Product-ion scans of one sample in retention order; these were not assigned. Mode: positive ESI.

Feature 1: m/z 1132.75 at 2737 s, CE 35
Product m/z        Int.
-----------------------
     665.43           3
    1043.50           4
    1101.45         100
    1102.55           2

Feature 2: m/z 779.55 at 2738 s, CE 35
Product m/z        Int.
-----------------------
     249.18          17
     251.23          13
     266.73          19
     282.16          18
     283.23          25
     336.78          10
     351.55          12
     371.97          17
     378.36          15
     420.36          16
     486.12          18
     500.49          73
     501.54          19
     504.75          13
     507.53          21
     518.32         100
     549.77          28
     574.37          11
     575.25           9
     590.46          14
     595.44          73
     606.48          16
     614.72          12
     615.47          16
     616.88          21
     636.61          33
     665.67          13
     667.44          17
     679.56          11
     682.56          11
     700.88          12
     736.76          16
     759.11          17
     760.57          24
     761.42          35
     763.61          28

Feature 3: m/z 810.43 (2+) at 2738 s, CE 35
Product m/z        Int.
-----------------------
     308.28           3
     439.38           3
     538.35           3
     657.64           3
     666.10          13
     671.20           3
     679.88          29
     680.55          30
     681.51           5
     722.44          10
     723.11          11
     727.87           6
     736.70         100
     737.54          22
     788.32          18
     793.09           7
     794.13           5
     994.67           5
     995.69           3
    1065.52           8
    1066.67           5
    1164.65          17
    1165.56          10
    1166.60           5
    1221.61           8
    1222.67           8
    1223.77           3

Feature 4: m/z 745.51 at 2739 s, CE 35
Product m/z        Int.
-----------------------
     229.25           5
     243.08           3
     281.31           5
     313.54           7
     317.19           4
     335.19          10
     448.97           5
     449.61           8
     452.04           4
     458.62           3
     465.12           3
     468.35           6
     521.32           4
     522.69           3
     535.54           4
     557.58           5
     569.67           3
     572.94          11
     573.61         100
     584.46           4
     601.04           6
     602.24          11
     603.48           7
     605.74           6
     607.43           3
     608.58           3
     610.79           3
     612.10           4
     616.42           5
     634.79           9
     690.30           5
     693.78           6
     709.34           9
     717.43           3
     726.97          40
     728.69           4

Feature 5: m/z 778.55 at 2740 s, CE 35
Product m/z        Int.
-----------------------
     235.59          16
     325.97          21
     340.52          30
     341.46          37
     356.31          15
     358.50          35
     371.21          24
     412.90          25
     420.29          21
     500.37         100
     506.26          17
     518.54          59
     554.40          74
     559.67          14
     573.36          86
     574.20          43
     575.73          40
     591.52          25
     603.77          14
     606.87          35
     613.72          17
     615.63          61
     636.58          26
     664.93          23
     667.23          39
     699.24          23
     717.53          34
     722.64          35
     729.18          16
     740.13          24
     741.46          38
     742.31          16
     743.49          18
     758.17          50
     759.29          39
     760.35          59

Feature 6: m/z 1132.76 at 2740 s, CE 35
Product m/z        Int.
-----------------------
     665.23           2
    1043.50           4
    1101.46         100

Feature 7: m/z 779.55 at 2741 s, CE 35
Product m/z        Int.
-----------------------
     293.14          56
     343.30          31
     436.41          31
     441.45          29
     445.90          44
     478.55          19
     500.19          69
     501.60          21
     502.52          59
     503.47          18
     519.65          29
     548.75          54
     569.79          25
     574.10          35
     576.72          46
     594.12          47
     595.64         100
     605.54          40
     607.50          37
     619.43          24
     637.58          21
     665.44          22
     667.59          47
     668.35          36
     678.36          28
     682.99          26
     695.19          72
     697.49          28
     699.72          18
     703.44          28
     705.56          31
     720.31          39
     727.22          42
     742.79          29
     743.62          41
     760.63          25

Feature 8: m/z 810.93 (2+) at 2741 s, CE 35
Product m/z        Int.
-----------------------
     308.16           2
     456.23           2
     538.38           4
     555.49           2
     665.84           8
     666.65           8
     680.10          64
     681.06          15
     722.65          19
     723.50           3
     727.78           9
     728.68           4
     736.67         100
     737.67          16
     788.24          16
     789.35           3
     793.27           5
     793.98           3
     994.46           3
     995.56           3
    1037.47           2
    1065.54           7
    1066.55           8
    1164.65          17
    1165.59          13
    1166.56           5
    1221.69           8
    1222.67           6
    1223.78           2

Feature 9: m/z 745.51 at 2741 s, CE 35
Product m/z        Int.
-----------------------
     235.35           4
     256.27           2
     311.90           3
     313.63           2
     317.26           6
     320.02           2
     335.54          12
     393.20           3
     408.22           2
     415.53           3
     449.34           2
     467.36           2
     476.40           3
     492.33           2
     503.00           3
     573.49         100
     597.53           5
     600.71          10
     601.36          11
     602.57          14
     603.76           7
     605.29           5
     614.32           5
     632.58           7
     645.70           2
     646.65           3
     649.58           2
     667.40           3
     673.07           3
     692.59           3
     694.71          10
     709.72           5
     725.78           8
     726.50           8
     727.24          11
     728.26           4

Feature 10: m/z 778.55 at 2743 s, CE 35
Product m/z        Int.
-----------------------
     256.49          19
     281.07          20
     308.17          14
     330.33          12
     333.29          13
     430.51          21
     445.98          16
     500.39         100
     501.37          12
     502.69          29
     503.81          15
     518.50          28
     531.45          21
     548.41          14
     573.58          57
     575.48          12
     588.51          16
     601.62          25
     605.32          32
     615.64          49
     616.49          22
     625.42          26
     641.91          25
     651.57          15
     662.04          13
     666.45          15
     667.82          15
     670.74          17
     693.49          20
     702.80          21
     723.88          13
     728.18          15
     742.46          13
     753.80          24
     758.39          15
     759.35          40

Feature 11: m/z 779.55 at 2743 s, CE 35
Product m/z        Int.
-----------------------
     317.12          24
     416.00          19
     428.93          20
     486.63          19
     492.45          28
     500.25         100
     518.43          77
     539.97          22
     574.94          68
     583.29          18
     592.53          35
     595.33          76
     601.61          15
     605.22          42
     615.84          65
     617.67          20
     618.38          17
     627.56          26
     651.30          35
     653.62          17
     665.46          20
     666.56          52
     667.45          36
     680.50          16
     685.08          20
     701.54          14
     704.14          39
     707.50          17
     720.58          56
     725.89          25
     743.16          35
     744.44          30
     749.12          28
     759.24          64
     761.47          66
     762.20          17

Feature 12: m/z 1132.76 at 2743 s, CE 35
Product m/z        Int.
-----------------------
     665.23           4
    1043.41           3
    1101.47         100

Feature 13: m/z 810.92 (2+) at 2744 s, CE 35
Product m/z        Int.
-----------------------
     308.19           3
     456.19           3
     538.38           2
     666.30          20
     680.10          65
     681.11          11
     722.44          11
     723.20           8
     727.71           5
     728.55           3
     736.66         100
     737.59          20
     787.79          11
     788.47           6
     789.23           6
     793.26          10
     794.14           5
     994.63           4
    1065.51          12
    1066.63           6
    1067.59           2
    1136.73           2
    1164.62          22
    1165.65          11
    1166.64           6
    1221.66          12
    1222.70           7
    1223.89           2

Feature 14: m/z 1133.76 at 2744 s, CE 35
Product m/z        Int.
-----------------------
    1043.32           3
    1044.66           2
    1101.46         100
    1102.57          45

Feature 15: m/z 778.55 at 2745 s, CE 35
Product m/z        Int.
-----------------------
     267.37          27
     281.30          11
     282.16          13
     297.41          16
     310.02          18
     356.09          17
     360.27          12
     367.23          15
     424.92          25
     430.07          20
     467.66          15
     500.48          73
     503.07          11
     518.57         100
     519.52          12
     545.51          13
     573.42          80
     574.41          69
     588.57          23
     591.20          20
     591.87          18
     615.77          17
     616.82          30
     641.30          17
     645.44          22
     648.54          42
     681.57          27
     698.78          22
     727.20          12
     728.54          15
     741.30          16
     742.76          62
     744.77          23
     745.39          11
     759.82          20
     760.89          38

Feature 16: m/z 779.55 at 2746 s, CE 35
Product m/z        Int.
-----------------------
     266.97          28
     337.12          58
     376.06          42
     441.38          23
     447.21          25
     467.40          27
     490.47          27
     500.37          80
     501.21          49
     518.40          76
     519.50          30
     521.55          39
     574.58          39
     595.49         100
     600.27          34
     616.56          30
     619.57          39
     623.14          25
     628.24          24
     630.35          34
     631.31          33
     637.17          25
     659.78          29
     666.50          81
     684.86          23
     685.64          26
     697.46          39
     703.47          52
     725.50          26
     741.62          29
     745.84          46
     747.01          42
     757.63          22
     759.76          37
     760.77          48
     761.57          27

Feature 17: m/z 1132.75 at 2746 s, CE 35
Product m/z        Int.
-----------------------
     665.33           3
    1043.41           3
    1083.58           3
    1101.48         100
    1102.36           3

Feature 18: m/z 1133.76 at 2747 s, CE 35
Product m/z        Int.
-----------------------
    1043.47           4
    1044.58           3
    1101.48         100
    1102.51          45

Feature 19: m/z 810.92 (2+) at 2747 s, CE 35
Product m/z        Int.
-----------------------
     308.27           2
     421.33           2
     666.10          16
     666.90           6
     680.11          60
     681.05          13
     722.40           7
     723.30          12
     728.06           6
     736.03           5
     736.64         100
     737.62          19
     787.92          11
     788.71           9
     792.84           2
     793.57           6
     994.57           3
     995.49           2
    1065.56          10
    1066.62           5
    1164.61          15
    1165.57          11
    1166.57           3
    1221.69           9
    1222.85           6

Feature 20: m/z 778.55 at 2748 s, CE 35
Product m/z        Int.
-----------------------
     280.99          24
     282.25          12
     302.87          17
     338.23          12
     372.16          11
     373.50          19
     375.48          13
     382.42          12
     500.32          64
     501.34          24
     503.90          30
     515.20          14
     518.52          33
     573.33          32
     574.86          25
     575.77          11
     605.48          16
     615.51          68
     630.59          35
     631.61          17
     635.67          19
     656.67          16
     662.22          13
     664.52          25
     665.44          14
     666.63          24
     683.44          22
     711.44          11
     729.20          17
     730.76          12
     736.02          23
     741.63          33
     758.84         100
     759.60          13
     760.80          19
     761.67          12

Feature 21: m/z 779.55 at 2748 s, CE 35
Product m/z        Int.
-----------------------
     249.05          12
     270.21          17
     277.62          41
     278.49          19
     282.86          17
     292.19          10
     296.92          18
     341.30          11
     349.21          19
     373.05          16
     376.20          17
     405.06          28
     471.60          14
     500.49          72
     505.55          24
     518.62          99
     519.47          11
     520.30          17
     535.37          22
     595.37         100
     615.56          11
     630.68          13
     639.44          11
     651.78          15
     657.46          30
     678.56          11
     679.61          15
     684.42          24
     703.80          11
     718.92          36
     725.52          23
     728.14          10
     741.64          11
     747.27          17
     759.21          12
     762.52          29

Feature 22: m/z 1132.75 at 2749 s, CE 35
Product m/z        Int.
-----------------------
    1043.42           6
    1101.48         100

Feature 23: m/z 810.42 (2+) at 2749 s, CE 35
Product m/z        Int.
-----------------------
     439.35           2
     533.74           2
     666.08          18
     667.01           2
     680.09          56
     680.97          10
     722.68          18
     723.94           2
     727.43           3
     728.13           5
     736.63         100
     737.59          21
     780.54           2
     788.15          18
     789.13           5
     792.77           3
     793.58           6
     794.58           3
     994.49           4
     995.71           2
    1065.60           8
    1066.60           7
    1067.55           3
    1164.61          19
    1165.61          14
    1166.74           4
    1221.71           8
    1222.80           5

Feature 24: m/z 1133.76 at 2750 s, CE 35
Product m/z        Int.
-----------------------
    1044.54           3
    1101.52         100
    1102.52          48

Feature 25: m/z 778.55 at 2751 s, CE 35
Product m/z        Int.
-----------------------
     228.14          19
     253.24          21
     277.42          25
     280.99          34
     285.15          41
     297.08          19
     337.61          22
     343.07          23
     357.49          32
     430.11          43
     445.40          24
     500.62          76
     504.25          29
     518.37         100
     521.26          22
     573.44          47
     591.97          42
     595.64          30
     615.92          19
     617.46          42
     626.42          21
     628.37          18
     630.86          19
     638.44          18
     650.47          27
     652.47          47
     658.69          58
     669.31          18
     698.28          17
     712.20          22
     729.86          22
     730.85          32
     735.68          20
     741.43          80
     758.32          35
     760.63          33

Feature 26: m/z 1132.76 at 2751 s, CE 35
Product m/z        Int.
-----------------------
     665.36           4
    1043.47           4
    1101.47         100
    1102.35           2

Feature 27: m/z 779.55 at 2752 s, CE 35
Product m/z        Int.
-----------------------
     283.32          33
     313.04          28
     325.66          34
     373.09          36
     429.11          15
     430.05          47
     456.28          18
     500.55          58
     518.03          25
     561.63          19
     574.34          19
     575.69          37
     576.59          19
     592.12          12
     595.60          99
     597.62         100
     606.61          13
     615.72          61
     646.69          21
     651.49          26
     664.43          14
     665.57          59
     666.78          56
     667.51          69
     677.29          16
     679.54          24
     681.80          58
     686.86          28
     699.49          14
     740.29          12
     742.91          20
     743.59          19
     745.03          27
     760.57          12
     761.38          74
     763.71          21

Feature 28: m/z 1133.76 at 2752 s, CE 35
Product m/z        Int.
-----------------------
     665.34           3
    1101.51         100
    1102.59          51

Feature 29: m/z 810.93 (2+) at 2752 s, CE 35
Product m/z        Int.
-----------------------
     308.26           3
     609.27           2
     657.71           4
     665.88          11
     666.54          12
     671.33           3
     680.09          58
     681.19          11
     722.62          12
     723.52           4
     727.75           5
     728.62           3
     736.67         100
     737.58          20
     780.42           3
     788.11          18
     789.17           2
     793.47           8
     794.39           2
     994.48           6
     995.63           4
    1065.59           9
    1066.59           6
    1164.70          19
    1165.72          13
    1166.62           3
    1221.63           8
    1222.66           5
    1358.69           3

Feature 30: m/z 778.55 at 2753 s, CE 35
Product m/z        Int.
-----------------------
     278.34          13
     283.44          12
     353.24          15
     428.72          24
     429.56          18
     439.20          12
     443.28          15
     500.66          35
     501.36          17
     504.16          11
     531.64          14
     534.44          13
     537.60          23
     573.63          60
     574.53          60
     576.94          31
     579.48          11
     590.59          22
     601.17          29
     605.68          21
     615.44         100
     618.67          27
     630.19          30
     647.05          11
     650.96          13
     663.71          13
     667.62          37
     698.17          16
     704.91          31
     711.57          21
     727.30          20
     741.72          19
     744.01          12
     758.78          38
     760.15          16
     761.51          27

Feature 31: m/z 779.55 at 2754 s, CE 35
Product m/z        Int.
-----------------------
     317.65          18
     376.14          42
     383.46          14
     385.02          17
     444.61          17
     500.42         100
     501.23          34
     518.39          31
     522.37          14
     536.44          22
     574.61          47
     590.47          15
     592.15          16
     592.84          27
     593.96          14
     595.83          54
     615.64          17
     635.46          14
     651.58          13
     661.37          24
     665.64          40
     669.07          25
     670.42          18
     695.91          45
     700.46          23
     701.89          29
     703.59          43
     717.20          16
     719.87          58
     732.56          17
     742.93          62
     745.62          16
     746.36          19
     760.52          14
     761.36          52
     762.47          16

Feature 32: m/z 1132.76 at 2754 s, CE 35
Product m/z        Int.
-----------------------
     665.39           2
    1043.46           3
    1101.49         100
    1102.40           2

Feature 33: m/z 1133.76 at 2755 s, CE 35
Product m/z        Int.
-----------------------
     665.30           2
    1043.34           3
    1101.52         100
    1102.52          47

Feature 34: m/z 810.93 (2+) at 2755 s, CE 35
Product m/z        Int.
-----------------------
     308.15           2
     456.38           2
     666.16          16
     667.15           5
     671.49           3
     680.14          61
     681.09          13
     682.11           2
     722.70          13
     723.66           3
     727.69           6
     728.54           3
     736.68         100
     737.66          19
     780.25           3
     788.03          12
     788.97           5
     792.90           4
     793.72           5
     794.86           3
     994.61           2
     995.61           3
    1065.60           8
    1066.57           5
    1164.58          18
    1165.59          14
    1166.71           4
    1221.61           6
    1222.68           6

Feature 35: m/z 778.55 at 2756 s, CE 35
Product m/z        Int.
-----------------------
     313.39          17
     334.94          10
     355.35          10
     427.27          24
     431.42          31
     465.23          14
     500.57         100
     518.62          77
     519.39          15
     531.68          17
     553.73          72
     563.10          10
     573.58          28
     574.39          27
     575.53          22
     591.40          14
     596.69          13
     615.53          14
     634.49          15
     638.40          12
     642.77          33
     648.67          28
     649.77          20
     661.64          29
     678.66          18
     705.24          12
     719.71          10
     728.43          13
     729.70          13
     730.72          19
     740.34          13
     741.14          20
     742.54          13
     743.28          29
     759.93          10
     760.59          48

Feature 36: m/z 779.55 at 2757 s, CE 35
Product m/z        Int.
-----------------------
     308.31          12
     329.47          14
     349.24          20
     359.16           8
     371.22          27
     395.35           9
     406.58           8
     438.29          10
     500.45          87
     501.79           8
     502.67          22
     504.26          13
     518.49          22
     553.48          58
     558.76         100
     574.51          33
     592.54           8
     595.58          81
     596.53          12
     597.67          18
     602.57          19
     604.45          13
     615.54          17
     616.79          35
     631.48          17
     651.40          40
     653.54           8
     666.34          21
     667.65          35
     701.58          82
     723.71          27
     733.60          20
     744.61          35
     759.43           9
     760.57          33
     761.30          36

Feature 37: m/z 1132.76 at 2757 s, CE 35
Product m/z        Int.
-----------------------
     665.44           4
    1043.61           3
    1083.84           2
    1101.46         100
    1102.54           3

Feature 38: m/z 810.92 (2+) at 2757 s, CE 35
Product m/z        Int.
-----------------------
     308.34           3
     456.27           3
     533.23           2
     538.39           3
     611.77           2
     626.40           3
     657.65           2
     665.84          16
     666.61          18
     672.36           2
     680.14         100
     681.05          13
     682.09           3
     722.67          28
     723.47           6
     727.89          12
     735.56           3
     736.42          83
     737.07          92
     738.01           7
     787.91          11
     788.55          15
     789.55           4
     793.03          10
     793.98           8
     994.57           7
     995.62           5
    1065.52          12
    1066.56           7
    1067.52           3
    1164.61          31
    1165.61          17
    1166.65           6
    1221.65          12
    1222.65           8
    1223.63           5

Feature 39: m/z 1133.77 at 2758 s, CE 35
Product m/z        Int.
-----------------------
    1043.32           2
    1101.40         100
    1102.49          45

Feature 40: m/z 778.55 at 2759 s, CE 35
Product m/z        Int.
-----------------------
     255.20          16
     281.26          20
     309.33          17
     335.17          10
     453.08          12
     467.37           9
     489.40          20
     498.15           6
     500.38         100
     501.77           7
     504.93          28
     518.52          75
     519.34           7
     549.51           7
     573.43          63
     574.64          28
     575.56           9
     591.07           6
     596.31           8
     617.67          10
     625.59           8
     635.42          12
     637.39           8
     643.72          21
     646.52          12
     665.50          24
     667.54          14
     669.52          15
     681.49          10
     692.99          46
     714.54          11
     741.69          20
     742.72          12
     758.55          13
     759.35          21
     760.32          30

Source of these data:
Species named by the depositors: Glycine max
Mass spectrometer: LTQ-FT (Thermo Fisher Scientific)
Run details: cultivar: Koitozairai; organism: Glycine max; tissue: green seed
Project: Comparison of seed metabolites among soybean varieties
